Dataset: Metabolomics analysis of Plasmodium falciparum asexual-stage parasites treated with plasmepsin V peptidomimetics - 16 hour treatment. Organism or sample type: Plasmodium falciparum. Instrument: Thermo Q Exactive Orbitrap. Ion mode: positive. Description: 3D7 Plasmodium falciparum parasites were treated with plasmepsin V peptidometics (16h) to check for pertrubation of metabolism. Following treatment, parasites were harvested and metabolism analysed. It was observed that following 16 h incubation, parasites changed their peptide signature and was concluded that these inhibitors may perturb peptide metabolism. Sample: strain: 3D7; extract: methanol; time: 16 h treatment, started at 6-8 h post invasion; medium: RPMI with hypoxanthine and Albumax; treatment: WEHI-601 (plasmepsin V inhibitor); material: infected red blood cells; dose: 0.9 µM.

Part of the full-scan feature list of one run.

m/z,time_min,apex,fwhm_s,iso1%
90.521,4.69,1.3e5,11,-
172.097,4.69,5.3e4,10,-
209.165,4.70,1.7e5,15,-
779.576,4.70,1.4e5,29,-
791.557,4.70,8.7e4,11,-
247.166,4.72,3.1e5,16,-
124.087,4.72,4.2e4,22,-
651.645,4.73,8.5e4,55,-
538.519,4.73,8.2e4,11,-
90.744,4.73,7.9e4,10,-
831.695,4.73,6.5e4,6,-
348.772,4.73,4.1e4,8,-
848.572,4.73,3.7e4,10,-
360.255,4.75,2.3e5,13,55
813.620,4.75,2.0e5,19,-
697.521,4.75,2.0e5,14,-
844.729,4.75,1.3e5,115,-
745.554,4.75,1.2e5,9,-
87.624,4.75,1.1e5,8,-
836.538,4.75,1.1e5,22,65
226.180,4.75,9.9e4,7,-
87.511,4.75,8.3e4,7,-
814.555,4.75,6.5e4,15,-
796.622,4.76,7.8e4,3,-
754.573,4.78,2.0e5,40,36
106.971,4.78,9.5e4,6,-
631.621,4.78,8.5e4,11,-
322.272,4.78,6.9e4,9,-
212.149,4.80,7.5e4,9,-
692.520,4.80,6.9e4,7,-
739.507,4.80,6.2e4,7,-
178.086,4.80,5.8e4,13,-
840.571,4.80,4.9e4,24,-
857.648,4.80,4.6e4,11,-
612.555,4.81,1.2e5,35,-
87.735,4.81,5.4e4,11,-
383.330,4.83,1.1e5,42,-
256.058,4.83,9.3e4,5,-
743.537,4.83,9.2e4,18,-
792.553,4.83,9.1e4,8,-
823.559,4.83,7.6e4,6,-
90.066,4.83,6.2e4,7,-
672.622,4.83,6.1e4,9,-
87.511,4.83,6.0e4,17,-
190.107,4.83,5.1e4,12,-
336.289,4.83,3.2e4,7,-
118.086,4.84,2.0e5,68,-
647.616,4.84,1.1e5,44,-
622.612,4.84,1.1e5,48,-
251.164,4.84,1.0e5,7,-
87.176,4.84,8.5e4,6,-
559.855,4.84,7.2e4,8,-
177.091,4.84,4.9e4,22,-
186.124,4.86,1.4e5,42,-
630.617,4.86,1.3e5,43,-
87.400,4.86,1.3e5,21,-
87.063,4.86,6.3e4,5,-
810.527,4.86,3.6e4,14,-
261.130,4.87,5.6e4,6,-
749.526,4.87,5.1e4,11,-
212.936,4.89,2.8e5,115,-
268.190,4.89,1.5e5,170,-
322.271,4.89,6.5e4,12,-
650.639,4.90,2.4e5,76,-
179.106,4.90,1.5e5,34,-
87.624,4.90,9.4e4,10,-
613.558,4.90,5.1e4,14,-
398.884,4.92,6.8e4,5,-
763.508,4.92,4.3e4,12,-
274.934,4.94,2.2e5,140,-
694.846,4.94,2.0e5,175,-
268.104,4.95,1.2e5,56,-
212.033,4.95,9.0e4,8,-
166.975,4.95,5.6e4,22,-
310.310,4.95,5.2e4,18,-
142.086,4.95,4.6e4,20,-
87.735,4.95,4.4e4,4,-
90.066,4.95,3.4e4,20,-
780.590,4.97,1.7e5,46,-
786.650,4.97,1.2e5,10,-
796.583,4.97,8.6e4,8,-
748.576,4.97,8.4e4,20,-
638.570,4.97,7.1e4,43,48
592.830,4.97,6.5e4,14,-
527.886,4.97,6.2e4,20,-
160.097,4.97,5.6e4,10,-
749.627,4.97,5.6e4,17,-
158.154,4.97,5.5e4,6,-
146.081,4.97,5.0e4,12,-
831.696,4.97,4.9e4,8,-
746.558,4.98,2.5e5,27,-
385.346,4.98,8.4e4,43,-
236.180,4.98,8.0e4,15,-
794.565,4.98,6.9e4,10,-
727.818,4.98,6.4e4,6,-
128.070,4.98,5.4e4,13,-
623.615,4.98,5.0e4,11,-
255.113,4.98,4.2e4,8,-
774.591,5.00,1.7e5,8,-
87.176,5.00,5.6e4,9,-
128.935,5.00,5.4e4,9,-
404.388,5.01,3.1e5,6,-
269.099,5.01,5.7e4,19,-
87.063,5.01,5.0e4,8,-
214.099,5.01,4.1e4,39,-
471.352,5.03,1.5e5,53,-
171.149,5.03,8.2e4,166,-
128.963,5.03,5.2e4,8,-
152.128,5.03,4.6e4,12,-
341.885,5.03,4.3e4,46,-
249.184,5.05,2.8e5,202,-
251.164,5.05,8.6e4,6,-
236.072,5.05,5.0e4,10,-
410.338,5.05,4.2e4,14,-
185.042,5.05,4.2e4,22,-
296.051,5.05,4.2e4,5,-
384.333,5.05,4.1e4,15,-
132.102,5.05,3.9e4,8,-
802.569,5.05,3.5e4,6,-
188.032,5.06,6.3e4,35,-
148.039,5.06,5.5e4,17,-
640.586,5.08,5.9e4,27,-
155.081,5.08,5.3e4,9,-
392.287,5.09,5.8e4,17,-
250.188,5.09,5.2e4,10,-
236.922,5.09,4.3e4,8,-
727.559,5.09,4.3e4,9,-
87.735,5.09,4.3e4,17,-
915.792,5.09,4.0e4,10,-
746.615,5.11,5.7e4,13,-
636.554,5.11,4.2e4,8,-
231.123,5.11,3.3e4,14,-
566.550,5.11,3.3e4,11,-
486.837,5.13,9.1e4,173,-
830.710,5.13,6.2e4,26,-
90.744,5.13,5.8e4,8,-
895.783,5.13,4.5e4,8,-
772.627,5.13,3.9e4,18,-
235.921,5.14,5.6e4,69,-
518.322,5.14,3.7e4,9,-
87.624,5.16,7.3e4,22,-
472.357,5.16,5.8e4,12,-
811.798,5.16,5.5e4,20,-
676.658,5.16,5.5e4,53,-
796.584,5.16,4.2e4,17,-
87.176,5.16,4.1e4,11,-
194.117,5.17,2.1e5,95,-
424.863,5.17,1.8e5,173,-
163.123,5.17,1.7e5,16,-
168.123,5.17,9.7e4,84,-
173.078,5.17,8.4e4,26,-
87.518,5.17,5.4e4,10,-
104.070,5.17,4.8e4,12,-
145.097,5.17,4.2e4,21,-
613.557,5.17,3.4e4,9,-
402.882,5.19,3.2e5,178,-
222.112,5.19,5.7e4,9,-
146.060,5.19,4.7e4,26,-
150.026,5.19,3.5e4,15,-
786.653,5.21,8.2e4,42,-
208.938,5.21,7.7e4,126,-
130.958,5.21,6.4e4,101,-
1021.754,5.21,5.4e4,8,-
152.128,5.21,4.4e4,5,-
298.096,5.21,4.1e4,14,-
128.942,5.21,3.8e4,11,-
358.892,5.22,1.5e5,172,-
128.971,5.22,5.9e4,17,-
559.856,5.22,5.6e4,7,-
128.962,5.22,5.6e4,15,-
131.118,5.22,3.5e4,9,-
794.563,5.22,3.4e4,6,-
404.388,5.24,2.8e5,5,-
224.128,5.24,6.4e4,76,-
87.400,5.24,6.1e4,26,-
835.528,5.24,5.0e4,13,-
130.966,5.24,5.0e4,8,-
315.300,5.24,4.1e4,11,-
668.593,5.24,3.8e4,14,-
358.918,5.25,3.2e5,161,-
151.096,5.25,2.9e5,85,5
161.096,5.25,9.8e4,76,-
87.518,5.25,5.2e4,25,-
466.844,5.25,4.0e4,7,-
654.828,5.28,1.5e5,165,-
614.808,5.28,5.6e4,5,-
623.829,5.28,3.4e4,8,-
773.585,5.28,3.4e4,9,-
778.828,5.32,1.5e5,174,-
796.619,5.32,3.9e4,11,-
674.642,5.32,3.4e4,16,-
442.900,5.35,1.8e5,159,-
128.969,5.35,5.0e4,7,-
275.913,5.35,4.5e4,15,-
86.952,5.35,4.1e4,21,-
773.649,5.35,3.3e4,7,-
948.766,5.36,4.3e4,13,-
319.903,5.38,4.2e4,9,-
781.594,5.40,6.2e4,36,-
123.055,5.40,6.1e4,10,-
592.798,5.40,3.8e4,13,-
864.785,5.40,3.5e4,24,-
636.792,5.41,4.6e4,12,-
508.846,5.43,9.8e4,161,-
1189.717,5.43,4.1e4,8,-
517.865,5.43,3.3e4,14,-
128.943,5.44,4.6e4,47,-
762.505,5.44,3.4e4,51,-
129.957,5.46,1.1e5,124,-
612.835,5.46,4.6e4,12,-
297.921,5.46,4.2e4,16,-
885.794,5.46,3.6e4,14,-
246.170,5.46,3.5e4,22,-
677.661,5.48,3.3e4,26,-
87.624,5.51,4.8e4,8,-
128.969,5.52,7.3e4,4,-
128.936,5.52,6.7e4,10,-
370.354,5.54,7.6e4,15,-
404.388,5.54,7.2e4,10,-
885.294,5.54,4.2e4,8,-
1063.748,5.57,3.7e4,23,-
220.118,5.57,3.4e4,19,-
876.798,5.60,5.3e4,45,-
803.686,5.60,4.6e4,19,-
948.770,5.60,3.7e4,25,-
128.962,5.62,4.2e4,26,-
878.812,5.64,4.4e4,29,-
717.830,5.64,3.5e4,7,-
486.866,5.65,2.0e5,175,-
760.791,5.65,3.2e4,16,-
464.882,5.67,3.1e5,176,-
610.864,5.67,2.2e5,177,-
643.837,5.67,8.8e4,110,-
90.745,5.67,6.0e4,70,-
87.624,5.67,4.6e4,20,-
885.794,5.67,4.4e4,6,-
851.786,5.67,3.3e4,9,-
769.810,5.68,7.9e4,26,-
1094.747,5.68,6.1e4,19,-
87.518,5.68,4.6e4,14,-
902.813,5.68,3.3e4,11,-
128.972,5.72,4.8e4,17,-
900.798,5.75,4.2e4,23,-
581.837,5.75,3.9e4,11,-
222.112,5.75,3.9e4,12,-
748.329,5.75,3.7e4,7,-
537.874,5.76,7.7e4,4,-
404.388,5.76,7.3e4,11,-
685.828,5.78,8.3e4,45,-
128.969,5.78,7.1e4,10,-
128.933,5.78,4.0e4,8,-
1178.729,5.78,3.9e4,31,-
843.303,5.78,3.7e4,7,-
850.783,5.80,5.3e4,46,-
128.963,5.81,5.0e4,26,-
548.865,5.83,3.1e5,177,-
877.802,5.83,4.2e4,18,-
968.775,5.84,1.4e5,131,17
130.086,5.84,3.4e4,23,-
404.388,5.86,8.6e4,5,-
185.128,5.86,6.4e4,67,-
874.788,5.86,3.7e4,8,-
775.540,5.86,3.5e4,5,-
927.791,5.86,3.3e4,6,-
658.773,5.87,6.8e4,157,-
128.936,5.89,6.0e4,7,-
112.087,5.89,5.4e4,88,-
317.171,5.89,3.6e4,8,-
810.654,5.89,3.5e4,19,-
357.282,5.91,6.1e4,137,-
399.347,5.96,6.0e4,12,-
134.081,5.96,3.7e4,6,-
220.118,5.96,3.7e4,18,-
823.663,5.96,3.6e4,37,-
592.832,5.99,6.3e4,120,-
822.555,5.99,3.5e4,29,-
250.188,6.00,5.1e4,140,-
857.646,6.02,6.0e4,84,64
698.792,6.02,5.3e4,46,-
413.858,6.04,6.6e4,114,-
601.846,6.05,7.9e4,88,-
398.340,6.05,3.2e4,16,-
758.819,6.07,1.3e5,129,-
407.345,6.07,3.9e4,7,-
87.518,6.07,3.7e4,14,-
1083.755,6.07,3.6e4,8,-
579.865,6.08,9.0e4,123,-
812.547,6.08,8.3e4,59,-
1032.751,6.10,3.3e4,11,-
1010.766,6.12,7.7e4,114,-
128.943,6.12,4.4e4,17,-
915.793,6.13,6.0e4,108,-
506.874,6.13,4.1e4,6,-
407.848,6.13,3.2e4,9,-
128.963,6.15,3.7e4,7,-
862.810,6.16,8.6e4,160,-
298.096,6.16,4.3e4,30,-
1041.766,6.16,4.3e4,88,-
716.828,6.18,2.6e5,176,-
1105.739,6.18,5.1e4,36,-
946.793,6.20,9.0e4,152,-
592.799,6.20,3.9e4,57,-
800.810,6.21,2.5e5,171,-
552.809,6.21,1.3e5,159,-
539.847,6.21,3.5e4,19,-
123.055,6.23,5.5e4,24,-
906.773,6.24,7.8e4,108,-
407.345,6.24,3.6e4,12,-
1220.723,6.26,6.1e4,106,-
128.962,6.26,4.0e4,20,-
873.801,6.28,8.3e4,128,-
822.793,6.29,8.1e4,131,-
381.903,6.29,3.5e4,22,-
399.849,6.29,3.2e4,11,-
530.828,6.31,6.2e4,102,-
408.353,6.31,4.0e4,54,-
1116.734,6.31,3.7e4,9,-
875.781,6.31,3.2e4,22,-
175.152,6.33,7.5e4,17,-
398.340,6.33,3.4e4,19,-
937.774,6.36,5.7e4,115,-
1052.758,6.37,1.1e5,97,-
811.798,6.37,6.4e4,101,-
990.757,6.37,6.0e4,39,-
979.766,6.37,5.1e4,88,-
128.962,6.37,4.0e4,37,-
128.936,6.39,5.6e4,9,-
843.302,6.41,4.0e4,10,64
1147.732,6.41,3.6e4,24,-
128.943,6.41,3.4e4,18,-
128.967,6.41,3.3e4,11,-
780.798,6.44,4.0e4,29,-
738.810,6.46,1.1e5,160,-
999.776,6.47,6.4e4,87,-
581.837,6.47,3.4e4,22,-
842.800,6.49,1.3e5,126,-
853.791,6.49,7.8e4,101,-
864.783,6.49,4.2e4,51,-
90.745,6.49,3.9e4,68,-
170.081,6.52,4.0e4,50,-
884.792,6.54,2.0e5,167,-
831.809,6.54,9.7e4,106,-
1021.757,6.54,5.9e4,77,-
696.818,6.54,4.9e4,26,-
957.783,6.55,7.1e4,61,28
1063.747,6.55,4.3e4,10,-
466.844,6.55,4.1e4,39,-
284.221,6.57,5.4e4,128,-
559.855,6.57,4.8e4,27,-
187.180,6.57,4.3e4,35,-
475.874,6.57,3.4e4,9,-
128.936,6.60,4.5e4,7,-
128.972,6.60,3.5e4,8,-
1032.751,6.63,3.4e4,35,-
789.819,6.65,9.9e4,126,-
426.357,6.65,6.4e4,47,-
705.837,6.67,1.1e5,144,18
859.660,6.67,6.0e4,113,-
633.849,6.67,4.0e4,18,-
1136.740,6.68,8.1e4,125,-
590.856,6.72,8.0e4,103,-
128.943,6.73,3.3e4,25,-
895.783,6.75,6.9e4,86,21
663.847,6.76,1.1e5,144,-
1074.739,6.76,4.1e4,75,-
926.784,6.80,9.7e4,126,20
128.957,6.81,6.1e4,12,-
717.330,6.81,3.2e4,41,-
632.846,6.83,2.7e5,176,-
130.159,6.85,6.7e4,116,-
128.970,6.85,3.9e4,15,-
146.980,6.88,1.1e5,120,-
144.982,6.90,2.5e5,147,-
674.837,6.91,1.2e5,132,-
329.005,6.95,5.9e4,109,-
1189.722,7.01,3.5e4,55,-
361.139,7.03,7.1e4,6,-
258.097,7.03,5.6e4,6,-
218.110,7.03,4.2e4,94,-
239.139,7.03,3.8e4,4,-
175.152,7.03,3.2e4,15,-
1030.776,7.04,9.2e4,151,-
168.123,7.04,7.7e4,16,-
151.096,7.06,1.8e5,15,10
747.829,7.06,9.7e4,99,-
782.773,7.08,3.2e4,41,-
128.936,7.11,3.5e4,21,-
128.963,7.11,3.4e4,35,-
801.810,7.13,3.9e4,84,-
1011.267,7.13,3.5e4,61,-
676.809,7.14,8.0e4,141,-
1114.758,7.14,5.5e4,106,-
128.970,7.14,3.5e4,17,-
317.171,7.19,4.5e4,80,-
128.962,7.21,3.4e4,24,-
279.159,7.24,1.6e5,116,-
621.855,7.24,1.1e5,123,-
727.819,7.24,7.3e4,111,-
239.127,7.24,4.2e4,49,-
250.118,7.26,8.6e4,155,-
